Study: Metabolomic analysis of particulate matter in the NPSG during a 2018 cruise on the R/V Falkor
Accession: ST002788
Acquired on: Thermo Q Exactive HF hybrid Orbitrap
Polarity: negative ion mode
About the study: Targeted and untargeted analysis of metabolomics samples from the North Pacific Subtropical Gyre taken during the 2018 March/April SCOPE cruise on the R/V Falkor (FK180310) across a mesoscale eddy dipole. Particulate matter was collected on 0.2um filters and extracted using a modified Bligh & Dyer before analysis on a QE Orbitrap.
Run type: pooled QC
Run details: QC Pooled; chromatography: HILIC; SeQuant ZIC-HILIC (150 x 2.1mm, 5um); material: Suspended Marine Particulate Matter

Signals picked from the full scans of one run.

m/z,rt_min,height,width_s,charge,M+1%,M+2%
136.876,9.02,2.0e5,24,-,-,-
61.017,9.02,1.9e5,12,-,-,-
101.060,9.02,1.6e5,40,-,-,-
222.784,9.02,1.3e5,14,-,-,-
74.961,9.02,9.3e4,21,-,-,-
110.933,9.03,5.6e4,7,-,-,-
61.027,9.05,1.7e5,7,-,-,-
150.950,9.06,2.3e5,28,-,-,-
156.872,9.06,1.1e5,24,-,-,-
219.789,9.06,6.8e4,12,-,-,-
65.997,9.08,2.0e5,16,-,-,-
108.019,9.08,1.4e5,8,-,-,-
99.019,9.08,9.3e4,14,-,-,-
346.872,9.08,8.6e4,6,-,-,-
205.849,9.08,8.1e4,25,-,-,-
96.008,9.08,6.1e4,8,-,-,-
208.934,9.09,4.6e5,43,-,-,-
136.862,9.09,3.6e5,54,-,-,-
175.839,9.09,2.9e5,20,-,-,-
93.008,9.09,1.6e5,7,-,-,-
90.009,9.09,1.4e5,11,-,-,-
189.880,9.09,1.1e5,31,-,-,-
111.019,9.09,8.9e4,23,-,-,-
129.091,9.09,8.6e4,15,-,-,-
138.859,9.09,8.4e4,33,-,-,-
89.013,9.09,7.7e4,7,-,-,-
171.138,9.09,7.2e4,11,-,-,-
160.051,9.09,6.1e4,7,-,-,-
103.998,9.09,5.6e4,11,-,-,-
60.967,9.11,3.9e5,12,-,-,-
204.848,9.11,2.8e5,25,-,-,-
268.762,9.11,2.7e5,12,-,-,-
216.856,9.11,1.4e5,7,-,-,-
154.875,9.11,1.2e5,15,-,-,-
217.108,9.11,6.7e4,7,-,-,-
61.017,9.12,3.6e5,7,-,-,-
146.071,9.12,1.1e5,7,-,-,-
96.953,9.12,9.2e4,36,-,-,-
162.066,9.12,9.0e4,12,-,-,-
206.846,9.14,4.3e5,27,-,-,-
214.859,9.14,2.3e5,33,-,-,-
227.810,9.14,2.1e5,19,-,-,-
266.765,9.14,1.4e5,12,-,-,-
207.846,9.14,1.3e5,15,-,-,-
198.078,9.14,9.7e4,26,-,-,-
225.813,9.15,2.7e5,19,-,-,-
272.757,9.15,1.5e5,19,-,-,-
364.682,9.15,9.2e4,12,-,-,-
151.039,9.15,7.7e4,6,-,-,-
326.722,9.15,4.1e4,11,-,-,-
210.840,9.17,1.2e5,20,-,-,-
230.904,9.17,1.0e5,16,-,-,-
228.806,9.19,3.7e5,20,-,-,-
188.879,9.19,3.6e5,38,-,-,-
230.803,9.19,9.8e4,20,-,-,-
209.843,9.19,7.9e4,9,-,-,-
222.815,9.20,5.7e5,20,1,25,-
270.759,9.20,2.9e5,15,-,-,-
190.876,9.20,2.0e5,32,-,-,-
210.931,9.20,1.8e5,43,-,-,-
60.947,9.20,1.8e5,18,-,-,-
187.097,9.20,1.3e5,28,-,-,-
229.807,9.20,1.0e5,17,-,-,-
110.933,9.20,9.0e4,9,-,-,-
366.679,9.20,7.0e4,10,-,-,-
213.862,9.20,6.5e4,8,-,-,-
215.860,9.20,5.6e4,19,-,-,-
197.807,9.20,5.4e4,19,-,-,-
208.843,9.22,2.5e5,29,-,-,-
314.906,9.22,2.4e5,19,-,-,-
318.735,9.22,1.8e5,14,-,-,-
320.732,9.22,1.6e5,13,-,-,-
108.936,9.22,1.6e5,44,-,-,-
212.862,9.22,1.4e5,38,-,-,-
187.883,9.22,1.1e5,21,-,-,-
284.768,9.22,1.0e5,13,-,-,-
244.083,9.22,7.9e4,24,-,-,-
286.765,9.22,6.7e4,10,-,-,-
192.874,9.22,6.4e4,7,-,-,-
61.115,9.23,3.7e5,9,-,-,-
60.870,9.23,3.6e5,7,-,-,-
61.027,9.23,1.4e5,29,-,-,-
108.019,9.23,1.1e5,13,-,-,-
322.729,9.23,1.1e5,15,-,-,-
169.917,9.23,1.1e5,30,-,-,-
186.882,9.25,3.5e5,32,-,-,-
60.975,9.25,7.7e4,9,-,-,-
129.091,9.25,7.3e4,15,-,-,-
289.130,9.25,6.9e4,36,-,-,-
203.092,9.25,6.3e4,34,-,-,-
101.023,9.26,9.7e4,4,-,-,-
158.908,9.26,9.0e4,30,-,-,-
216.089,9.26,7.9e4,10,-,-,-
188.847,9.26,5.8e4,20,-,-,-
311.912,9.28,1.3e5,29,-,-,-
168.916,9.29,3.0e5,38,-,-,-
286.912,9.29,1.4e5,46,-,-,-
282.771,9.29,1.1e5,20,-,-,-
248.053,9.29,8.6e4,17,-,-,-
312.909,9.31,4.8e5,24,1,26,-
60.870,9.31,2.7e5,7,-,-,-
93.960,9.31,2.1e5,37,-,-,-
217.108,9.31,6.1e4,5,-,-,-
61.001,9.33,3.9e5,17,-,-,-
330.919,9.33,3.7e5,30,1,27,-
60.957,9.33,1.1e5,28,-,-,-
336.899,9.33,1.0e5,23,-,-,-
172.957,9.33,8.9e4,55,-,-,-
128.034,9.33,6.0e4,6,-,-,-
149.994,9.33,4.9e4,29,-,-,-
258.921,9.34,2.4e5,30,-,-,-
227.305,9.34,9.5e4,30,-,-,-
97.065,9.34,4.9e4,41,-,-,-
61.986,9.36,8.0e4,8,-,-,-
171.914,9.36,6.4e4,19,-,-,-
240.789,9.36,5.8e4,11,-,-,-
130.040,9.37,2.5e5,10,-,-,-
123.055,9.37,9.3e4,27,-,-,-
146.071,9.37,9.1e4,9,-,-,-
61.010,9.37,6.1e4,17,-,-,-
332.916,9.39,1.6e5,32,-,-,-
329.923,9.39,9.8e4,29,-,-,-
103.998,9.39,5.0e4,26,-,-,-
131.035,9.40,3.5e5,6,-,-,-
136.051,9.40,2.6e5,5,-,-,-
90.009,9.40,1.6e5,6,-,-,-
187.061,9.40,1.2e5,9,-,-,-
66.009,9.40,1.2e5,10,-,-,-
144.056,9.40,9.0e4,11,-,-,-
185.082,9.40,8.9e4,26,-,-,-
217.108,9.40,5.7e4,6,-,-,-
157.015,9.40,5.7e4,11,-,-,-
101.023,9.40,5.3e4,18,-,-,-
197.957,9.42,8.9e4,61,-,-,-
246.057,9.43,1.5e5,47,-,-,-
276.932,9.43,8.4e4,30,-,-,-
289.070,9.45,9.1e4,11,-,-,-
61.027,9.45,6.3e4,9,-,-,-
61.002,9.46,3.4e5,6,-,-,-
172.910,9.46,9.2e4,39,-,-,-
60.975,9.46,5.2e4,18,-,-,-
103.039,9.46,5.1e4,52,-,-,-
181.071,9.46,3.9e4,7,-,-,-
217.048,9.48,1.5e5,15,-,-,-
128.864,9.48,4.7e4,40,-,-,-
135.970,9.48,4.3e4,12,-,-,-
111.926,9.49,4.6e5,33,-,-,-
172.028,9.49,7.3e4,19,-,-,-
138.019,9.49,4.4e4,31,-,-,-
213.862,9.49,4.0e4,10,-,-,-
232.925,9.51,1.3e5,65,-,-,-
61.998,9.51,4.7e4,6,-,-,-
254.939,9.53,7.4e4,26,-,-,-
219.045,9.53,5.3e4,15,-,-,-
243.124,9.53,4.7e4,12,-,-,-
60.957,9.56,6.5e4,6,-,-,-
209.934,9.56,4.5e4,10,-,-,-
251.945,9.56,4.2e4,11,-,-,-
626.131,9.57,3.2e4,10,-,-,-
145.051,9.59,2.5e5,11,-,-,-
131.035,9.59,1.9e5,7,-,-,-
257.925,9.59,7.1e4,13,-,-,-
130.956,9.59,5.7e4,53,-,-,-
160.051,9.59,5.2e4,6,-,-,-
184.062,9.59,4.9e4,12,-,-,-
135.920,9.59,4.6e4,14,-,-,-
131.274,9.59,4.4e4,45,-,-,-
225.089,9.59,3.5e4,6,-,-,-
138.066,9.59,3.1e4,6,-,-,-
237.124,9.60,7.4e4,20,-,-,-
93.008,9.62,1.1e5,5,-,-,-
147.067,9.62,1.0e5,6,-,-,-
162.066,9.62,5.8e4,7,-,-,-
172.062,9.62,5.6e4,9,-,-,-
116.024,9.62,5.5e4,15,-,-,-
288.909,9.62,5.4e4,12,-,-,-
217.108,9.62,4.9e4,24,-,-,-
149.046,9.62,4.9e4,7,-,-,-
213.089,9.63,3.6e4,7,-,-,-
204.825,9.63,2.9e4,5,-,-,-
136.880,9.65,1.6e5,29,-,-,-
129.091,9.65,3.0e4,14,-,-,-
196.064,9.66,4.7e4,21,-,-,-
165.019,9.66,3.5e4,8,-,-,-
72.992,9.68,3.5e4,19,-,-,-
167.020,9.69,1.1e5,25,-,-,-
199.953,9.69,5.7e4,32,-,-,-
251.945,9.69,3.9e4,7,-,-,-
605.518,9.69,3.7e4,26,-,-,-
837.340,9.71,5.4e4,9,-,-,-
307.140,9.71,4.9e4,11,-,-,-
217.072,9.71,4.3e4,23,-,-,-
154.017,9.72,8.3e4,24,-,-,-
246.982,9.72,5.5e4,11,-,-,-
62.984,9.72,4.0e4,22,-,-,-
694.002,9.72,3.3e4,7,-,-,-
460.992,9.74,3.6e4,9,-,-,-
149.994,9.74,3.3e4,4,-,-,-
356.983,9.76,6.6e4,7,-,-,-
303.980,9.76,5.8e4,18,-,-,-
